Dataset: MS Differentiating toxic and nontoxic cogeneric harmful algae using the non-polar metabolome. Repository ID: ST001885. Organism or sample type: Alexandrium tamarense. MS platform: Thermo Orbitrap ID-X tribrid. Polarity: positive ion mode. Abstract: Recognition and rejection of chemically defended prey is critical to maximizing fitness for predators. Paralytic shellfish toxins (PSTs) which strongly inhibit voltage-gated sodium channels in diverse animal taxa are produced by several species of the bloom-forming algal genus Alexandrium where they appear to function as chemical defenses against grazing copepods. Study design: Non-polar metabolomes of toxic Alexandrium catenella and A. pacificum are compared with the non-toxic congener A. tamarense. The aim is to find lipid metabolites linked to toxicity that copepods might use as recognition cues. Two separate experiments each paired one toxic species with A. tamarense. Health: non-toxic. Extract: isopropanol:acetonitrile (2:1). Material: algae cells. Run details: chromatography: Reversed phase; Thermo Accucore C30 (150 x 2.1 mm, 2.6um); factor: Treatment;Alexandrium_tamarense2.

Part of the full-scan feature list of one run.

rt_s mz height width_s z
162 840.620 7.8e6 3 1
163 978.667 2.2e7 4 1
164 391.284 1.5e7 5 1
164 730.526 5.7e6 5 1
165 371.316 1.3e7 9 1
165 638.337 7.7e6 3 1
165 950.584 2.7e7 3 1
166 832.594 3.2e7 4 1
166 789.455 2.5e7 4 1
166 710.499 6.0e6 6 1
167 784.499 3.6e8 3 1
167 974.584 3.2e7 4 1
167 816.599 2.4e7 4 1
167 814.583 1.6e7 4 1
167 1550.966 1.1e7 3 1
167 812.531 6.5e6 4 1
169 834.588 7.8e6 3 1
171 818.557 1.7e7 3 1
171 981.554 5.8e6 7 1
173 786.515 3.9e8 4 1
173 976.599 3.1e8 5 1
173 1745.081 1.1e7 4 1
173 1935.164 7.3e6 4 1
173 1554.997 7.0e6 4 1
173 814.547 5.9e6 6 1
174 791.470 2.0e7 6 1
174 744.541 6.0e6 3 1
174 756.541 5.5e6 4 1
175 860.604 2.9e7 3 1
176 820.572 2.9e7 3 1
176 952.599 2.0e7 3 1
176 854.635 1.9e7 4 1
177 456.489 8.9e6 4 1
178 369.384 5.0e7 6 1
178 716.567 2.2e7 3 1
178 760.573 6.5e6 3 1
178 737.761 5.8e6 3 1
179 788.531 2.6e7 3 1
179 836.604 5.7e6 3 1
180 762.531 5.8e6 7 1
180 812.531 1.8e8 3 1
180 817.486 1.0e7 4 1
180 770.557 6.7e6 3 1
180 840.562 5.6e6 3 1
181 1002.615 1.5e7 4 1
181 816.599 1.0e7 4 1
181 574.468 5.9e6 3 1
181 656.510 1.8e7 6 1
181 956.555 1.6e7 4 1
181 856.524 1.5e7 4 1
184 886.619 3.7e8 4 1
184 684.541 1.1e7 6 1
184 726.588 9.4e6 6 1
184 740.604 6.3e6 6 1
184 978.615 5.8e6 5 1
185 846.588 7.6e7 4 1
186 702.552 1.1e8 3 1
187 786.588 2.6e8 4 1
187 746.557 2.8e7 4 1
187 814.546 2.9e8 4 1
187 819.502 2.9e7 3 1
187 1611.059 1.1e7 3 1
187 842.578 8.0e6 4 1
190 822.588 3.0e7 4 1
190 610.447 6.7e6 3 1
190 622.447 1.7e8 4 1
190 782.509 5.6e7 4 1
190 722.557 9.7e6 3 1
190 838.547 8.2e6 4 1
191 650.478 1.3e7 3 1
192 790.547 6.1e7 4 1
192 795.502 5.9e6 3 1
194 1016.637 2.5e7 4 1
195 872.604 1.1e9 3 1
197 368.389 5.3e6 4 1
198 840.562 3.7e7 4 1
198 670.468 1.6e7 4 1
198 772.573 8.0e8 4 1
198 672.541 1.2e7 4 1
198 844.630 1.1e7 4 1
198 616.515 9.3e6 4 1
198 794.554 5.7e6 4 1
200 624.462 2.0e8 3 1
200 629.418 7.9e6 3 1
201 800.604 1.7e7 3 1
201 602.499 7.0e6 4 1
201 652.494 5.8e6 4 1
201 816.562 6.2e6 4 1
202 903.667 5.3e6 4 1
203 744.599 1.1e8 4 1
203 806.542 6.3e6 4 1
204 788.604 2.7e7 4 1
204 874.619 8.5e6 4 1
204 397.415 1.4e8 4 1
204 498.536 2.2e7 5 1
205 793.823 4.6e7 4 1
205 484.520 3.4e7 5 1
205 854.584 9.7e6 4 1
208 799.620 1.7e7 3 1
208 884.555 1.7e7 4 1
208 774.588 1.0e7 4 1
208 764.604 7.4e6 3 1
208 866.578 7.1e6 3 1
208 824.604 5.7e6 3 1
209 626.478 8.1e7 4 1
209 772.573 2.8e7 5 1
209 638.478 7.0e6 4 1
210 650.478 1.6e8 3 1
211 784.524 1.3e8 4 1
211 678.509 8.2e6 4 1
211 572.467 6.3e6 4 1
211 690.531 5.6e6 5 1
212 602.499 9.4e7 3 1
212 830.614 5.4e7 3 1
212 786.588 5.9e7 3 1
214 810.541 8.0e6 4 1
215 730.583 2.7e8 4 1
215 1094.684 8.6e6 4 1
216 814.619 1.3e9 4 1
216 807.574 1.2e7 4 1
217 774.588 7.4e7 5 1
218 626.478 4.9e7 4 1
218 742.547 1.0e7 4 1
219 531.408 4.5e7 4 1
219 752.567 2.7e7 4 1
219 576.466 1.3e7 4 1
219 618.513 1.2e7 4 1
219 867.594 9.5e6 7 1
219 632.528 7.2e6 3 1
219 714.588 2.7e7 4 1
220 795.573 1.6e7 4 1
220 652.494 1.9e8 4 1
220 564.429 5.5e7 4 1
220 592.461 2.2e7 4 1
220 657.449 1.0e7 4 1
220 680.525 8.2e6 5 1
220 569.385 6.5e6 5 1
221 634.508 8.1e6 4 1
222 750.588 2.9e7 4 1
222 664.494 1.7e7 4 1
223 676.494 3.3e8 4 1
223 681.449 2.2e7 4 1
223 704.525 1.8e7 4 1
224 798.588 1.1e7 7 1
224 1144.699 1.0e7 5 1
226 816.635 1.8e7 3 1
227 633.449 8.9e6 3 1
227 656.525 6.5e6 3 1
228 628.494 1.6e8 3 1
228 932.631 7.2e6 3 1
228 611.467 6.2e6 3 1
228 1070.683 8.7e6 4 1
228 576.462 6.5e6 5 1
229 822.585 5.9e6 8 1
230 803.612 7.1e7 7 -
230 1600.200 6.7e7 4 1
231 800.604 2.5e9 7 1
231 804.615 1.1e7 7 1
231 692.531 5.8e6 5 1
233 809.588 5.3e7 8 1
233 700.572 4.6e7 5 1
234 826.619 2.1e7 4 1
234 661.483 7.8e6 4 1
235 678.509 5.4e8 4 1
235 706.541 1.4e7 5 1
235 762.528 1.1e7 4 1
235 690.509 9.4e6 4 1
236 772.630 2.7e7 4 1
236 683.464 1.1e7 4 1
236 618.476 6.0e6 4 1
238 834.573 3.9e7 4 1
238 952.666 1.1e7 4 1
239 752.567 6.1e6 6 1
240 512.551 3.4e7 4 1
240 526.567 2.0e7 4 1
240 849.886 3.2e7 4 1
241 425.447 1.2e8 4 1
241 654.509 6.2e7 4 1
242 802.618 5.7e7 3 1
242 578.478 3.2e7 5 1
242 628.494 2.4e7 5 1
243 823.604 1.1e7 4 1
243 908.631 6.6e6 4 1
246 800.603 2.3e8 8 1
246 812.555 9.6e7 5 1
246 760.609 6.0e6 5 1
247 674.536 5.8e6 6 1
247 687.499 6.6e6 4 1
248 704.525 5.1e8 4 1
248 732.556 2.9e7 5 1
249 680.525 2.3e7 4 1
249 709.480 1.3e7 6 1
249 838.571 1.0e7 4 1
250 814.619 1.1e7 4 1
250 795.573 2.4e7 4 1
252 842.650 8.7e7 4 1
252 758.614 6.7e7 6 1
255 742.619 6.7e7 4 1
255 630.509 3.3e7 5 1
256 604.494 4.1e7 5 1
257 680.525 4.9e8 4 1
257 770.578 3.0e7 4 1
257 708.556 2.8e7 6 1
257 685.480 2.6e7 6 1
257 663.499 8.6e6 4 1
258 970.682 6.2e6 4 1
260 689.550 1.2e7 5 1
260 672.524 1.1e7 5 1
261 800.604 3.5e7 2 1
261 814.619 8.5e6 2 1
262 706.541 6.5e6 6 1
263 758.572 5.4e7 6 1
263 730.541 9.6e8 6 1
263 713.514 8.6e6 5 1
265 735.495 3.0e7 8 1
265 385.274 8.3e6 4 1
265 932.661 7.0e6 4 1
266 580.494 7.0e7 4 1
267 590.514 7.3e7 5 1
268 572.504 2.3e7 6 1
268 820.594 1.2e7 4 1
268 585.449 1.7e7 4 1
268 792.575 9.1e6 5 1
269 612.496 7.6e6 3 1
270 656.525 2.8e7 4 1
270 661.480 6.3e6 3 1
270 609.449 7.1e6 4 1
271 635.464 5.9e7 6 1
272 1247.940 7.6e6 6 1
272 828.634 2.5e8 5 1
272 595.472 5.6e6 6 1
273 630.509 4.8e8 5 1
273 604.494 2.9e7 7 1
273 613.483 1.4e7 5 1
273 658.540 1.4e7 8 1
273 285.242 1.1e7 4 1
273 682.540 9.9e6 4 1
273 728.604 2.1e8 6 1
276 746.578 2.9e7 4 1
276 736.609 1.0e7 4 1
277 751.533 6.1e6 4 1
278 656.525 1.5e7 6 1
278 754.619 6.2e6 5 1
279 756.556 8.3e6 5 1
280 632.525 9.1e6 4 1
281 732.556 5.6e7 4 1
281 760.588 8.6e6 4 1
281 737.512 8.4e6 5 1
283 604.530 1.3e7 4 1
283 586.519 5.3e6 4 1
283 1054.653 7.5e6 6 1
283 535.433 5.8e6 4 1
287 540.583 2.7e7 5 1
287 554.598 1.8e7 5 1
287 453.478 9.4e7 5 1
287 905.949 1.3e7 4 1
287 611.465 1.0e7 6 1
287 880.666 7.7e6 6 1
287 710.572 5.3e6 6 -
288 606.509 4.3e7 6 1
288 687.496 1.2e7 6 1
288 920.698 6.3e6 4 1
288 682.541 1.0e8 5 1
289 1115.924 7.4e6 3 1
290 479.494 7.9e6 4 1
291 750.559 8.3e7 6 1
291 764.574 7.7e7 6 1
291 680.480 4.3e7 5 1
291 663.454 2.7e7 5 1
291 1342.927 1.1e7 4 1
292 632.525 5.6e7 6 1
292 637.480 1.1e7 5 1
292 1413.005 7.0e6 4 1
292 778.590 5.6e6 5 1
292 708.512 2.8e7 5 1
293 808.630 7.8e6 4 1
294 758.572 1.3e7 5 1
298 870.682 6.4e6 5 1
298 582.509 8.8e6 5 1
300 656.525 2.6e7 7 1
300 806.591 8.6e6 5 1
300 661.480 5.4e6 7 1
302 682.541 2.6e7 6 1
305 632.525 7.7e7 4 1
305 637.480 1.6e7 5 1
305 588.499 8.1e6 7 -
305 560.467 7.5e6 6 1
305 660.556 5.8e6 4 1
305 287.201 5.4e6 6 1
308 658.541 1.8e7 6 1
311 922.713 1.5e8 4 1
312 784.588 9.1e6 5 1
314 719.593 9.8e6 6 1
315 906.682 1.8e7 5 1
316 608.525 1.7e8 4 1
316 613.480 2.9e7 5 1
316 562.483 2.1e7 5 1
316 1203.971 1.0e7 4 1
316 591.498 9.1e6 4 1
316 573.488 5.4e6 5 1
317 633.557 7.3e6 6 1
319 909.537 3.7e7 5 1
319 634.541 2.1e7 4 1
319 891.527 7.8e6 5 1
321 818.591 9.8e6 5 1
321 590.514 1.1e7 12 1
321 632.561 7.1e6 5 1
323 289.216 2.3e7 5 1
323 760.588 1.1e7 5 1
324 663.495 4.2e7 7 -
324 526.519 3.0e7 4 1
324 856.666 2.0e7 5 1
324 756.635 1.2e7 6 1
324 1304.003 8.6e6 6 1
324 313.274 1.2e7 5 1
324 1299.047 8.5e6 4 1
325 658.541 6.4e8 5 1
325 686.572 2.0e7 6 1
325 641.514 1.3e7 6 1
325 623.503 5.9e6 5 1
325 664.499 1.8e7 6 1
326 925.532 9.7e6 5 1
327 774.609 8.1e6 4 1
328 667.530 8.5e6 5 1
328 923.553 6.3e6 5 1
329 684.557 3.6e8 6 1
329 689.511 2.5e7 6 1
329 712.588 1.7e7 6 1
330 810.603 7.5e7 4 1
331 610.483 5.7e6 4 1
331 838.635 6.2e6 5 1
331 815.559 5.4e6 5 1
334 818.591 1.3e7 6 1
337 563.465 9.2e6 4 1
337 1103.940 8.0e6 4 1
340 908.698 4.9e8 5 1
340 584.525 2.1e7 4 1
340 930.679 8.1e6 6 1
341 589.480 1.2e7 5 1
341 1155.971 9.1e6 4 1
342 710.572 2.0e7 6 1
343 481.509 2.8e7 8 1
343 568.614 9.1e6 4 1
343 582.630 5.4e6 4 1
344 660.556 3.4e7 4 1
344 634.541 1.2e7 5 1
344 665.512 6.4e6 4 1
346 939.548 3.7e7 5 1
349 898.713 1.4e7 4 1
350 672.593 6.8e6 5 1
351 644.561 2.0e7 6 1
351 649.517 6.1e6 6 1
352 568.530 6.6e6 5 1
352 523.472 7.1e6 4 1
353 610.541 1.9e7 4 1
353 615.496 5.3e6 4 1
363 629.550 8.7e6 4 1
368 646.577 6.9e7 4 1
368 674.608 2.2e7 5 1
368 651.532 1.8e7 5 1
368 568.566 6.2e6 4 1
378 884.697 3.2e7 4 1
379 925.488 5.5e6 4 1
379 943.498 1.7e7 4 1
380 686.572 4.7e7 5 1
380 644.561 6.8e6 4 1
381 691.527 6.0e6 6 1
384 878.630 8.7e6 4 1
385 1092.738 6.9e6 3 1
387 1160.003 8.1e6 3 1
388 591.496 9.5e6 4 1
388 675.604 9.0e6 4 1
388 701.619 6.1e6 4 1
388 586.541 1.3e7 4 1
389 1186.018 9.6e6 4 1
389 1181.063 7.4e6 3 1
389 612.556 7.0e7 3 1
389 1207.078 9.7e6 3 1
389 577.519 8.3e6 3 1
390 738.603 4.8e7 4 1
390 509.540 2.0e7 4 1
390 617.512 1.7e7 4 1
390 1212.034 1.0e7 3 1
390 525.488 5.6e6 3 1
391 638.572 5.7e6 4 1
391 926.744 2.8e8 4 1
392 764.619 1.1e7 4 1
393 890.666 4.5e7 4 1
393 662.572 8.3e6 4 1
393 1254.866 5.5e6 3 1
395 880.645 4.2e7 3 1
395 698.608 2.2e7 4 1
396 916.724 1.0e7 4 1
396 986.802 7.9e6 3 1
398 568.530 1.1e7 4 1
398 638.608 6.4e6 4 1
398 551.504 1.2e7 4 1
398 886.713 7.1e6 4 1
398 1050.833 5.5e6 4 1
399 1036.818 8.6e6 4 1
